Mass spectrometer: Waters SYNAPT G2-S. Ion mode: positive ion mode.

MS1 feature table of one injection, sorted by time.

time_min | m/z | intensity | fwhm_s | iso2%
6.61 | 250.073 | 3.9e2 | 6 | -
6.63 | 263.101 | 6.2e2 | 12 | -
6.63 | 1097.297 | 5.4e2 | 4 | -
6.64 | 761.208 | 6.7e2 | 4 | -
6.64 | 1055.282 | 4.1e2 | 3 | -
6.65 | 980.256 | 8.4e2 | 7 | -
6.65 | 982.242 | 5.2e2 | 2 | -
6.65 | 1057.268 | 4.7e2 | 2 | -
6.65 | 235.094 | 4.0e2 | 6 | -
6.65 | 78.983 | 8.5e2 | 34 | -
6.65 | 835.226 | 5.3e2 | 3 | -
6.66 | 161.041 | 7.1e2 | 9 | -
6.66 | 1022.281 | 7.8e2 | 13 | -
6.66 | 1096.311 | 4.5e2 | 2 | -
6.68 | 873.250 | 7.0e2 | 2 | -
6.68 | 361.088 | 4.2e2 | 7 | -
6.68 | 1057.279 | 4.1e2 | 2 | -
6.68 | 336.095 | 3.8e2 | 2 | -
6.68 | 236.055 | 5.5e2 | 3 | -
6.68 | 1054.281 | 5.3e2 | 4 | -
6.69 | 981.265 | 7.4e2 | 1 | -
6.69 | 459.465 | 4.2e2 | 4 | -
6.69 | 129.034 | 3.7e2 | 16 | -
6.70 | 982.244 | 4.7e2 | 4 | -
6.70 | 875.254 | 4.3e2 | 2 | -
6.70 | 202.073 | 3.9e2 | 3 | -
6.72 | 515.521 | 4.7e2 | 4 | -
6.73 | 439.135 | 6.2e2 | 13 | -
6.73 | 909.238 | 6.0e2 | 5 | -
6.73 | 1021.290 | 5.2e2 | 2 | -
6.73 | 103.019 | 4.2e2 | 12 | -
6.77 | 1055.265 | 4.0e2 | 5 | -
6.78 | 396.135 | 3.9e2 | 3 | -
6.79 | 205.044 | 5.0e2 | 11 | -
6.79 | 515.528 | 5.2e2 | 6 | -
6.79 | 1023.268 | 5.2e2 | 3 | -
6.79 | 1056.261 | 4.7e2 | 8 | -
6.80 | 221.088 | 7.4e2 | 3 | -
6.80 | 612.166 | 4.4e2 | 6 | -
6.81 | 800.231 | 4.6e2 | 5 | -
6.81 | 1128.288 | 4.8e2 | 3 | -
6.81 | 836.217 | 3.9e2 | 6 | -
6.81 | 1098.298 | 3.8e2 | 1 | -
6.82 | 336.089 | 3.8e2 | 2 | -
6.82 | 687.181 | 4.4e2 | 6 | -
6.83 | 419.141 | 4.1e2 | 2 | -
6.83 | 419.148 | 6.8e2 | 2 | -
6.84 | 1024.284 | 4.5e2 | 3 | -
6.85 | 949.264 | 8.3e2 | 8 | -
6.85 | 396.129 | 6.1e2 | 7 | -
6.86 | 1169.321 | 3.8e2 | 1 | -
6.86 | 761.203 | 8.2e2 | 3 | -
6.86 | 235.094 | 7.6e2 | 11 | -
6.86 | 948.264 | 8.8e2 | 12 | -
6.86 | 235.099 | 8.3e2 | 2 | -
6.86 | 1095.294 | 4.4e2 | 4 | -
6.87 | 1021.282 | 7.0e2 | 9 | -
6.87 | 419.147 | 6.1e2 | 15 | -
6.89 | 799.237 | 4.7e2 | 3 | -
6.89 | 1056.274 | 6.2e2 | 5 | -
6.89 | 205.043 | 6.0e2 | 8 | -
6.89 | 115.019 | 5.4e2 | 3 | -
6.89 | 762.200 | 5.1e2 | 3 | -
6.89 | 1130.292 | 3.9e2 | 2 | -
6.89 | 1171.311 | 3.6e2 | 5 | -
6.89 | 284.326 | 5.5e2 | 8 | -
6.90 | 1022.283 | 8.4e2 | 13 | -
6.90 | 487.494 | 4.0e2 | 4 | -
6.90 | 401.138 | 3.7e2 | 10 | -
6.90 | 835.220 | 7.3e2 | 4 | -
6.90 | 413.139 | 6.2e2 | 2 | -
6.90 | 1095.305 | 4.2e2 | 4 | -
6.90 | 910.235 | 3.9e2 | 3 | -
6.91 | 948.267 | 8.9e2 | 8 | -
6.91 | 761.202 | 8.6e2 | 1 | -
6.91 | 396.134 | 5.0e2 | 8 | -
6.91 | 202.074 | 8.0e2 | 17 | -
6.91 | 1022.274 | 7.1e2 | 1 | -
6.91 | 279.131 | 4.6e2 | 4 | -
6.92 | 200.071 | 6.5e2 | 14 | -
6.92 | 1096.298 | 6.1e2 | 14 | -
6.92 | 1057.272 | 3.6e2 | 3 | -
6.92 | 486.492 | 6.8e2 | 16 | -
6.92 | 235.101 | 6.7e2 | 2 | -
6.93 | 983.246 | 4.0e2 | 5 | -
6.94 | 225.091 | 5.0e2 | 8 | -
6.95 | 1054.272 | 5.7e2 | 8 | -
6.95 | 182.186 | 8.7e2 | 5 | -
6.96 | 383.124 | 4.9e2 | 5 | -
6.96 | 160.042 | 4.6e2 | 5 | -
6.99 | 297.058 | 6.9e2 | 10 | -
7.00 | 221.089 | 6.3e2 | 4 | -
7.00 | 486.494 | 5.7e2 | 4 | -
7.00 | 236.056 | 4.1e2 | 5 | -
7.00 | 1023.279 | 6.4e2 | 3 | -
7.00 | 413.139 | 5.6e2 | 3 | -
7.00 | 182.062 | 5.2e2 | 8 | -
7.00 | 297.141 | 3.7e2 | 6 | -
7.01 | 263.100 | 7.4e2 | 1 | -
7.01 | 1097.301 | 5.7e2 | 3 | -
7.01 | 1054.279 | 5.4e2 | 3 | -
7.01 | 214.249 | 5.2e2 | 1 | -
7.01 | 687.186 | 5.9e2 | 11 | -
7.02 | 284.324 | 6.8e2 | 2 | -
7.02 | 836.220 | 3.6e2 | 3 | -
7.02 | 413.142 | 4.2e2 | 4 | -
7.02 | 950.262 | 5.4e2 | 1 | -
7.02 | 909.238 | 4.9e2 | 4 | -
7.02 | 906.225 | 4.8e2 | 3 | -
7.03 | 981.256 | 8.4e2 | 15 | -
7.03 | 263.102 | 7.5e2 | 4 | -
7.03 | 612.172 | 4.8e2 | 4 | -
7.03 | 515.525 | 4.5e2 | 5 | -
7.03 | 71.048 | 4.3e2 | 1 | -
7.03 | 761.203 | 8.3e2 | 7 | -
7.03 | 801.230 | 4.0e2 | 4 | -
7.06 | 361.086 | 4.4e2 | 2 | -
7.06 | 383.129 | 4.2e2 | 6 | -
7.07 | 1023.284 | 6.2e2 | 11 | -
7.07 | 221.087 | 6.2e2 | 3 | -
7.07 | 611.172 | 5.9e2 | 15 | -
7.07 | 184.064 | 5.5e2 | 3 | -
7.07 | 207.081 | 5.2e2 | 2 | -
7.07 | 216.090 | 4.0e2 | 4 | -
7.07 | 205.044 | 5.4e2 | 1 | -
7.07 | 92.998 | 4.2e2 | 2 | -
7.07 | 536.150 | 3.8e2 | 1 | -
7.08 | 486.493 | 6.1e2 | 7 | -
7.08 | 762.199 | 4.0e2 | 3 | -
7.08 | 396.135 | 3.9e2 | 4 | -
7.08 | 1021.269 | 4.6e2 | 1 | -
7.08 | 835.230 | 4.2e2 | 1 | -
7.09 | 242.279 | 3.9e2 | 7 | -
7.09 | 396.129 | 5.9e2 | 7 | -
7.09 | 1055.275 | 5.6e2 | 6 | -
7.10 | 235.100 | 3.6e2 | 3 | -
7.11 | 875.254 | 5.3e2 | 2 | -
7.12 | 445.164 | 3.9e2 | 3 | -
7.12 | 1054.280 | 3.7e2 | 3 | -
7.12 | 1023.268 | 3.7e2 | 2 | -
7.12 | 92.999 | 6.0e2 | 1 | -
7.13 | 221.017 | 7.5e2 | 13 | -
7.14 | 1024.282 | 4.1e2 | 8 | -
7.15 | 875.250 | 7.3e2 | 2 | -
7.15 | 98.974 | 5.5e2 | 1 | -
7.16 | 439.135 | 5.1e2 | 11 | -
7.16 | 119.014 | 4.7e2 | 2 | -
7.16 | 1096.299 | 4.0e2 | 10 | 61
7.16 | 909.237 | 5.7e2 | 12 | -
7.16 | 981.270 | 4.2e2 | 4 | -
7.17 | 1023.273 | 5.7e2 | 2 | -
7.17 | 875.241 | 5.3e2 | 5 | -
7.17 | 801.222 | 3.7e2 | 3 | -
7.18 | 1056.271 | 5.4e2 | 7 | -
7.18 | 263.100 | 8.4e2 | 6 | -
7.18 | 947.251 | 5.1e2 | 3 | -
7.19 | 982.253 | 7.5e2 | 8 | -
7.21 | 980.261 | 6.1e2 | 5 | -
7.24 | 906.248 | 8.7e2 | 4 | -
7.24 | 439.132 | 4.9e2 | 4 | -
7.24 | 948.266 | 8.0e2 | 20 | -
7.24 | 349.106 | 5.1e2 | 5 | -
7.24 | 240.264 | 4.6e2 | 7 | -
7.25 | 486.493 | 7.8e2 | 9 | -
7.25 | 411.103 | 5.9e2 | 5 | -
7.25 | 129.034 | 5.0e2 | 7 | -
7.25 | 396.131 | 3.6e2 | 1 | -
7.26 | 612.169 | 4.0e2 | 3 | -
7.26 | 983.251 | 5.8e2 | 2 | -
7.27 | 906.247 | 8.5e2 | 2 | -
7.29 | 908.243 | 7.2e2 | 3 | -
7.29 | 141.034 | 7.0e2 | 3 | -
7.29 | 1097.297 | 4.1e2 | 2 | -
7.30 | 874.253 | 6.0e2 | 3 | 70
7.30 | 297.141 | 4.6e2 | 7 | -
7.30 | 336.093 | 6.9e2 | 13 | -
7.31 | 237.019 | 7.8e2 | 16 | -
7.31 | 113.003 | 4.0e2 | 15 | -
7.31 | 237.052 | 3.9e2 | 1 | -
7.31 | 361.086 | 4.8e2 | 3 | -
7.31 | 163.039 | 4.7e2 | 1 | -
7.32 | 1056.279 | 4.0e2 | 1 | -
7.32 | 1095.300 | 4.0e2 | 12 | -
7.33 | 133.029 | 5.3e2 | 6 | -
7.33 | 515.526 | 4.6e2 | 3 | -
7.33 | 487.498 | 3.8e2 | 1 | -
7.33 | 119.014 | 4.9e2 | 3 | -
7.33 | 612.172 | 4.4e2 | 3 | -
7.33 | 354.161 | 4.1e2 | 2 | -
7.34 | 92.999 | 6.0e2 | 3 | -
7.35 | 947.273 | 5.6e2 | 1 | -
7.36 | 982.248 | 6.8e2 | 2 | -
7.36 | 1022.281 | 6.6e2 | 4 | -
7.36 | 237.059 | 4.9e2 | 3 | -
7.36 | 1096.298 | 4.5e2 | 3 | -
7.36 | 265.045 | 3.8e2 | 11 | -
7.36 | 141.035 | 6.1e2 | 4 | -
7.36 | 1057.267 | 4.6e2 | 1 | -
7.36 | 1054.273 | 6.0e2 | 2 | -
7.36 | 349.108 | 4.1e2 | 4 | -
